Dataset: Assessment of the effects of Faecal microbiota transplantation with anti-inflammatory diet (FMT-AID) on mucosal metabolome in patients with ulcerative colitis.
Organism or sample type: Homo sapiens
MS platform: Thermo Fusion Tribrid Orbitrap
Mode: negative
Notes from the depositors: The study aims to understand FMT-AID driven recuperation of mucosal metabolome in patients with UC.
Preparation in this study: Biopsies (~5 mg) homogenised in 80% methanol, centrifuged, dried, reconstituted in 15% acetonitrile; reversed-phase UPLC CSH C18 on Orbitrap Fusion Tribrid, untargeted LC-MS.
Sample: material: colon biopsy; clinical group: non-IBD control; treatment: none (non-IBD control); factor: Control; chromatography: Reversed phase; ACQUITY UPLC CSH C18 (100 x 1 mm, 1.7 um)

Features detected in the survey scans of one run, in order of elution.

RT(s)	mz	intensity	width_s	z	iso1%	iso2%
484	128.959	8.7e4	75	-	-	-
484	161.045	4.5e4	221	-	-	-
484	454.268	3.6e4	9	-	-	-
484	447.262	3.0e4	9	-	-	-
484	470.263	2.7e4	9	-	-	-
486	399.262	3.1e4	18	-	-	-
486	486.294	3.0e4	9	-	-	-
486	629.317	2.2e4	12	-	-	-
486	229.108	1.7e4	40	-	-	-
488	515.284	1.9e5	5	1	25	-
488	244.119	5.3e4	12	-	-	-
488	275.104	2.4e4	9	-	-	-
488	408.197	2.3e4	7	-	-	-
488	628.254	1.8e4	14	2	64	-
488	514.326	1.8e4	16	-	-	-
489	585.263	4.8e4	11	2	55	-
489	710.344	4.4e4	12	2	86	-
489	175.097	3.2e4	10	-	-	-
489	431.231	2.6e4	9	-	-	-
489	536.256	2.5e4	7	-	-	-
489	514.289	1.8e4	10	-	-	-
491	227.093	7.1e4	7	-	-	-
491	197.082	5.4e4	10	-	-	-
491	760.367	4.2e4	7	2	84	-
491	725.350	3.2e4	10	-	-	-
491	304.080	2.6e4	12	-	-	-
491	724.406	2.1e4	9	-	-	-
491	269.103	1.9e4	10	-	-	-
493	705.886	5.2e4	5	-	-	-
493	468.247	2.2e4	7	-	-	-
493	571.311	1.7e4	7	-	-	-
493	264.935	1.7e4	68	-	-	-
495	659.787	1.5e5	5	2	72	-
495	127.076	1.3e5	17	1	8	-
495	767.430	9.7e4	5	1	33	-
495	217.108	6.9e4	9	-	-	-
495	424.155	6.2e4	10	-	-	-
495	884.950	6.1e4	5	2	106	-
495	662.317	5.1e4	5	-	-	-
495	784.421	3.4e4	5	-	-	-
